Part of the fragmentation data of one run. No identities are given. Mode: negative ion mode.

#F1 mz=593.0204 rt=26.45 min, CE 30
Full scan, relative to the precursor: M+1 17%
M/Z,norm. int.
347.0127,19
265.0096,66
183.0055,46
173.0181,17
158.9753,16
141.0170,100
138.8797,17

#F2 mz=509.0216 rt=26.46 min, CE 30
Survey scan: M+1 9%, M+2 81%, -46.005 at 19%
M/Z,norm. int.
415.6761,32
285.1738,26
160.9401,23
141.0174,100

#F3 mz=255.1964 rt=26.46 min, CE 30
M/Z,norm. int.
66.0594,100

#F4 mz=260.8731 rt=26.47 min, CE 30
M/Z,norm. int.
260.8746,100
179.3711,19
166.5226,17
119.3736,19
78.1659,19
64.0164,17
59.0138,62

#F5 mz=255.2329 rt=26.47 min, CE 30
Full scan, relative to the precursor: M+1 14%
M/Z,norm. int.
255.2329,100
239.8697,1
238.8684,1
173.0454,1
172.9577,2
154.9472,1
87.0085,1

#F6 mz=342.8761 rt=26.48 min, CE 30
M/Z,norm. int.
317.9180,13
260.8730,100
120.1535,13
76.0074,13
59.0138,27

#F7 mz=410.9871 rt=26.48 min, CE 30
M/Z,norm. int.
246.9823,100
141.0168,32
111.1289,24
66.0545,23

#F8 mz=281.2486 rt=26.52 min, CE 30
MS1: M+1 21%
M/Z,norm. int.
281.2486,100
116.9722,1

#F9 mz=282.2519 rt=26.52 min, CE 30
M/Z,norm. int.
282.2521,88
201.0255,33
200.9447,100
64.0725,7
59.0138,18

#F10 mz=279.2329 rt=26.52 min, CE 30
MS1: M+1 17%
M/Z,norm. int.
279.2323,100
148.4174,10

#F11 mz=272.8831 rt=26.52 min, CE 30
M/Z,norm. int.
272.8830,47
240.8710,100
213.0763,36
116.9284,69
80.1097,23
76.0105,26
59.0137,27

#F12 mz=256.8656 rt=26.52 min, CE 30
M/Z,norm. int.
256.8654,100
240.8699,95
69.0014,44

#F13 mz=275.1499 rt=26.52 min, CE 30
M/Z,norm. int.
275.1524,70
242.8721,100
76.2739,49
59.0140,70

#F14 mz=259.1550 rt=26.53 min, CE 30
M/Z,norm. int.
259.1534,56
143.9067,36
143.0715,39
87.0089,100
59.0140,73

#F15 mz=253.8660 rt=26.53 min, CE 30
M/Z,norm. int.
253.8677,100
190.2475,57
152.7406,67
130.7095,55
109.1943,53
106.7154,53
68.4916,66

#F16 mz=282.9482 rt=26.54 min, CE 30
M/Z,norm. int.
201.0253,67
200.9449,100
119.0342,2
118.9416,2
99.0452,3
87.0082,2
83.0502,4
59.0138,23
57.0341,3

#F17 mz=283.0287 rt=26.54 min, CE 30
M/Z,norm. int.
201.0251,66
200.9446,100
89.0258,6
84.9855,7
76.0711,7
59.0138,22

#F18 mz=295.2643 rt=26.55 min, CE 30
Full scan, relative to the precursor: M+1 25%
M/Z,norm. int.
295.2645,100
273.8789,21
63.0278,14
59.0136,19

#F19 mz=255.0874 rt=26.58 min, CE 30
M/Z,norm. int.
201.9948,100

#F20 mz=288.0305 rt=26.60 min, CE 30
M/Z,norm. int.
227.9734,11
203.9746,10
59.0138,100

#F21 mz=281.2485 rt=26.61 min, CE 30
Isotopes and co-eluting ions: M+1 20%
M/Z,norm. int.
281.2487,100
116.9725,1

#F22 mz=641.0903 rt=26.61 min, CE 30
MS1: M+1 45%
M/Z,norm. int.
247.3237,54
100.9334,62
94.9973,100
80.8185,51
76.7599,55

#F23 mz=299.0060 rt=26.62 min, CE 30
M/Z,norm. int.
217.0036,100
129.0569,16
59.0141,30

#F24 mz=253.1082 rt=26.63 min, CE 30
M/Z,norm. int.
209.1550,100
171.1043,63
146.1086,45
145.1532,42
80.9222,44

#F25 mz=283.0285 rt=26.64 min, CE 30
M/Z,norm. int.
201.0257,100
200.9442,90
83.0501,17
59.0137,27

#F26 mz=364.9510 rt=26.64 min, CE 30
M/Z,norm. int.
307.1247,20
282.9502,25
201.0259,64
200.9454,100
61.9884,25

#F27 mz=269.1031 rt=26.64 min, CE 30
M/Z,norm. int.
237.8715,100

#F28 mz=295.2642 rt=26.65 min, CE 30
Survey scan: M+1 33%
M/Z,norm. int.
295.2637,100
163.0061,15
96.9161,12

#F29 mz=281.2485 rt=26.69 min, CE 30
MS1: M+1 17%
M/Z,norm. int.
281.2486,100
116.9723,1

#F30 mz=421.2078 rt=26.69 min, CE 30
M/Z,norm. int.
346.3547,84
330.6775,100
230.7226,69
221.6064,73
95.8182,74
66.5104,71
62.7867,83

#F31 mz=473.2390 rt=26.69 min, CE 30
M/Z,norm. int.
184.5297,59
154.0976,56
133.9473,53
69.5059,68
66.2203,49
59.0139,100
53.6599,51

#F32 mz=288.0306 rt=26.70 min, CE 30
M/Z,norm. int.
203.9740,11
67.4948,6
59.0138,100
57.8732,6
54.5897,6
52.7571,7

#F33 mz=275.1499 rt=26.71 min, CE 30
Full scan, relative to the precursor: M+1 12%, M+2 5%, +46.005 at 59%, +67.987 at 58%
M/Z,norm. int.
275.1474,100
227.1794,41
143.0700,57
59.0138,88

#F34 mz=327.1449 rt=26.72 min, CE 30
M/Z,norm. int.
327.1478,87
149.3726,74
115.4640,74
94.1193,74
67.3816,72
65.1077,69
59.0138,100
57.6777,67

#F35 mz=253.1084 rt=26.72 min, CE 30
M/Z,norm. int.
240.1080,43
209.1552,100
182.8395,46

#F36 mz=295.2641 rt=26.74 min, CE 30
M/Z,norm. int.
295.2644,100
143.0540,10
107.6119,9

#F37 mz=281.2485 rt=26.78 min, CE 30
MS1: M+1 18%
M/Z,norm. int.
281.2485,100
116.9723,1

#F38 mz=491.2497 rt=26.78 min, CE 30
M/Z,norm. int.
236.8372,50
180.7841,46
178.1265,42
170.8942,43
133.0663,43
86.0332,45
59.0139,100

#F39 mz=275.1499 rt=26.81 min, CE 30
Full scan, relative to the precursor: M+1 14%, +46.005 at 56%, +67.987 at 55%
M/Z,norm. int.
275.1527,65
114.9888,41
61.9837,39
59.0138,100

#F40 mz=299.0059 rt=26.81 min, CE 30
M/Z,norm. int.
217.0027,100
200.2222,13
190.8228,11
151.0932,12
61.9460,13
59.0138,27

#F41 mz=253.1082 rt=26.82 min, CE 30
M/Z,norm. int.
209.8553,39
209.1557,100
187.0779,35

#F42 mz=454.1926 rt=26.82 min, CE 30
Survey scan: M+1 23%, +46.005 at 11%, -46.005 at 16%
M/Z,norm. int.
303.7404,23
117.0626,23
61.9883,100
52.9893,28

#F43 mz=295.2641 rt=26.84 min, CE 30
M/Z,norm. int.
295.2652,100
175.9044,13
154.0702,14

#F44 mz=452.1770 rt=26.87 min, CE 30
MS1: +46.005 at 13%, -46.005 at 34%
M/Z,norm. int.
449.4438,15
269.9233,20
71.9927,15
61.9883,100

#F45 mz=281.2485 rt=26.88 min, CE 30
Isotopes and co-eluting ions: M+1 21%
M/Z,norm. int.
281.3300,1
281.2486,100
281.1834,1
281.1411,1

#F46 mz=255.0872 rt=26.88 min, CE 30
M/Z,norm. int.
87.0086,100

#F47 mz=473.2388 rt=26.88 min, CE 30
M/Z,norm. int.
132.1491,36
101.1093,34
61.9886,50
59.0139,100

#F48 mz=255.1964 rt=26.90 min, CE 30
M/Z,norm. int.
255.1988,100
173.0461,24

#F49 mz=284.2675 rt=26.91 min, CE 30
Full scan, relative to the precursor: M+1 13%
M/Z,norm. int.
284.2675,100
262.0270,9
228.2797,9
59.0140,13

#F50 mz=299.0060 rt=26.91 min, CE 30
M/Z,norm. int.
217.0029,100
59.0138,50

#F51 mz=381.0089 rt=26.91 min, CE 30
M/Z,norm. int.
217.0019,100
151.4646,24
63.6487,16
61.9882,27
60.9374,18
53.7464,20

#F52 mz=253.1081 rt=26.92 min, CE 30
M/Z,norm. int.
209.1557,100
140.8653,29
111.3092,26
109.1532,25
93.5975,27
69.4370,26
53.4306,28
51.7527,25

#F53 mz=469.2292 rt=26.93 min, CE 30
M/Z,norm. int.
222.2947,23
168.7284,25
165.7745,22
143.0571,23
128.3876,22
101.1018,24
63.7353,21
61.9883,100

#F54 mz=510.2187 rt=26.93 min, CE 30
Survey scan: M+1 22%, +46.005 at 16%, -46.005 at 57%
M/Z,norm. int.
196.8710,33
101.8802,31
101.2300,24
61.9882,100

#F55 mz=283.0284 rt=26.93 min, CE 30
M/Z,norm. int.
201.0258,100
200.9442,31
152.1916,25
118.8364,22
80.8753,27
59.0136,25

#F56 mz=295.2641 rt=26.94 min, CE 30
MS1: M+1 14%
M/Z,norm. int.
295.2632,100
270.1501,12
166.3313,11
132.5610,12
93.7543,12
93.6803,12
91.6328,13

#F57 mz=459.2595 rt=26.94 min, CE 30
M/Z,norm. int.
216.0738,39
81.8770,41
74.0528,44
73.9615,46
63.0523,45
59.0139,100

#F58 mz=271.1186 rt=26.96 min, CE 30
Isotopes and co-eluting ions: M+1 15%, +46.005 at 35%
M/Z,norm. int.
271.1201,100
64.9834,48

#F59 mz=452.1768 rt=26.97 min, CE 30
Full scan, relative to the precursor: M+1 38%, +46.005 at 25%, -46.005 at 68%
M/Z,norm. int.
179.0701,20
80.9608,18
74.9022,17
61.9884,100
50.0687,17

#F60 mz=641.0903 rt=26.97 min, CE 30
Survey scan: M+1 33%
M/Z,norm. int.
343.1666,75
302.5490,77
292.6528,76
100.9340,94
94.9971,100
88.6208,76
77.3700,85

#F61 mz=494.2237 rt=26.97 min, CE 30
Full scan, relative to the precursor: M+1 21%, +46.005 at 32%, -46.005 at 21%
M/Z,norm. int.
452.4633,20
141.4084,17
74.9474,19
61.9882,100

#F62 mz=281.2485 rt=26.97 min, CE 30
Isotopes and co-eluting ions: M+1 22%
M/Z,norm. int.
281.3301,1
281.2486,100
281.1833,1
281.1411,1

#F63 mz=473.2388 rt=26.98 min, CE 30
M/Z,norm. int.
249.9268,44
186.1933,40
87.0087,67
59.0137,100
54.9548,41

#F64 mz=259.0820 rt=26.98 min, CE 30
M/Z,norm. int.
259.0854,61
240.8551,29
113.0689,32
87.0088,100
59.0140,68

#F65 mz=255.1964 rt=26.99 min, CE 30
M/Z,norm. int.
255.1986,100
55.9660,16

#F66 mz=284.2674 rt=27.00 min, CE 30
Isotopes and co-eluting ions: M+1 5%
M/Z,norm. int.
284.2667,100
184.4514,8
107.2965,8
86.8374,8
59.0138,10

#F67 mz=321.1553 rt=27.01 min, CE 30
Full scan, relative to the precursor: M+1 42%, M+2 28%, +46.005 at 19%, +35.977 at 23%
M/Z,norm. int.
97.0658,37
59.0140,100
51.0335,29

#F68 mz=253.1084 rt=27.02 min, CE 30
M/Z,norm. int.
209.1552,100
165.1299,41
82.0520,42
74.9526,39

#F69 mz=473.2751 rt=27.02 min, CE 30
M/Z,norm. int.
434.0214,45
143.0718,44
127.8357,37
117.1401,39
80.1140,41
59.0139,100

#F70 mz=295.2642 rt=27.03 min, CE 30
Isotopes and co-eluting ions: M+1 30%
M/Z,norm. int.
295.2649,100
132.9977,11
100.0318,9

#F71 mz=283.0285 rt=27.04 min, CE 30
M/Z,norm. int.
212.1946,25
201.0259,100
200.9447,45
169.0244,21
83.0501,28
79.0470,24
71.9714,23
50.9763,21

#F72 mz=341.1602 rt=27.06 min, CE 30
M/Z,norm. int.
192.6220,100

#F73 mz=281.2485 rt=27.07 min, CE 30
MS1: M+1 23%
M/Z,norm. int.
281.3300,1
281.3118,1
281.2486,100
281.1827,1
281.1411,1

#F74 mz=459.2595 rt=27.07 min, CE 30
M/Z,norm. int.
355.1597,38
100.3662,33
80.4136,38
59.0139,100

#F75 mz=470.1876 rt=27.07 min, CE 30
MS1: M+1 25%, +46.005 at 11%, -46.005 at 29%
M/Z,norm. int.
210.6670,20
97.8406,24
61.9881,100
59.1585,17
59.1122,17
57.0219,18
54.3176,19

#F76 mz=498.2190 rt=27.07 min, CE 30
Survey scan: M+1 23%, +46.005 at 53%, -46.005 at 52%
M/Z,norm. int.
202.0714,29
89.0734,26
62.8898,26
61.9884,100

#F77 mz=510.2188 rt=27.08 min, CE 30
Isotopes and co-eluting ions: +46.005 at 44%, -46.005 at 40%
M/Z,norm. int.
304.7723,25
166.8659,25
61.9884,100

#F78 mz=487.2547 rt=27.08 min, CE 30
M/Z,norm. int.
267.2767,57
261.2030,63
188.0304,54
158.9762,76
59.0138,100

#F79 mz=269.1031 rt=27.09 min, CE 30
M/Z,norm. int.
129.8545,100

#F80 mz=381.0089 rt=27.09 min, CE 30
M/Z,norm. int.
371.1523,26
217.0036,100
95.9422,25
61.9882,39
51.0187,22

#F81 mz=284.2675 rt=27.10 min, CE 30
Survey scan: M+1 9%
M/Z,norm. int.
284.2676,100
121.0300,9
106.9793,8
80.0272,8
59.0140,11

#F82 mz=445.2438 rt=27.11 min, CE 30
M/Z,norm. int.
348.0412,35
273.2330,38
223.2639,32
204.9361,35
114.0652,32
74.0188,32
59.0139,100

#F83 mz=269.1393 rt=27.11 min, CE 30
M/Z,norm. int.
143.0717,100

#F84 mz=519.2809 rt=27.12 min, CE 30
M/Z,norm. int.
214.9908,60
140.3820,67
113.0609,70
104.5084,56
70.2962,65
59.0136,100

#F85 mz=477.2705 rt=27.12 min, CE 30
M/Z,norm. int.
113.0612,36
97.0660,55
88.0021,34
59.0138,100

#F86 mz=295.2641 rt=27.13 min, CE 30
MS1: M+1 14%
M/Z,norm. int.
295.2643,100
205.4832,10
119.8856,10
101.3610,11

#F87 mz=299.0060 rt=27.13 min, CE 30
M/Z,norm. int.
217.0030,100
118.0387,11
87.0089,19
59.0139,23

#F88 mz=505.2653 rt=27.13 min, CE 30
M/Z,norm. int.
146.6058,84
129.3031,92
114.2530,100
107.1202,81
97.0659,91
69.4931,83
60.3299,84
55.9007,92

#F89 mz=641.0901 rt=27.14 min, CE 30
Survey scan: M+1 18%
M/Z,norm. int.
279.7541,53
254.9983,53
158.9756,87
100.9343,65
94.9971,100

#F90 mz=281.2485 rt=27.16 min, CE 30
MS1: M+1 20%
M/Z,norm. int.
281.3304,1
281.3117,1
281.2487,100
281.1828,1
281.1411,1

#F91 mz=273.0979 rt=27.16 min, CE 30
M/Z,norm. int.
273.1003,70
213.0779,100
158.8046,29
129.0557,34
110.9129,30
87.0091,46
65.0044,28
59.0139,90

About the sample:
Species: Caenorhabditis elegans
Mass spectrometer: Thermo Orbitrap ID-X Tribrid
Medium: NGM plates with OP50, 51 mM NaCl
Genotype: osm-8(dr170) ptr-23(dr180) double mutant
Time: day 1 adult
Method: negative mode lipidomics, C18
Material: whole worms (day 1 adults)
Sample: sample source: C.Elegans tissue
Title: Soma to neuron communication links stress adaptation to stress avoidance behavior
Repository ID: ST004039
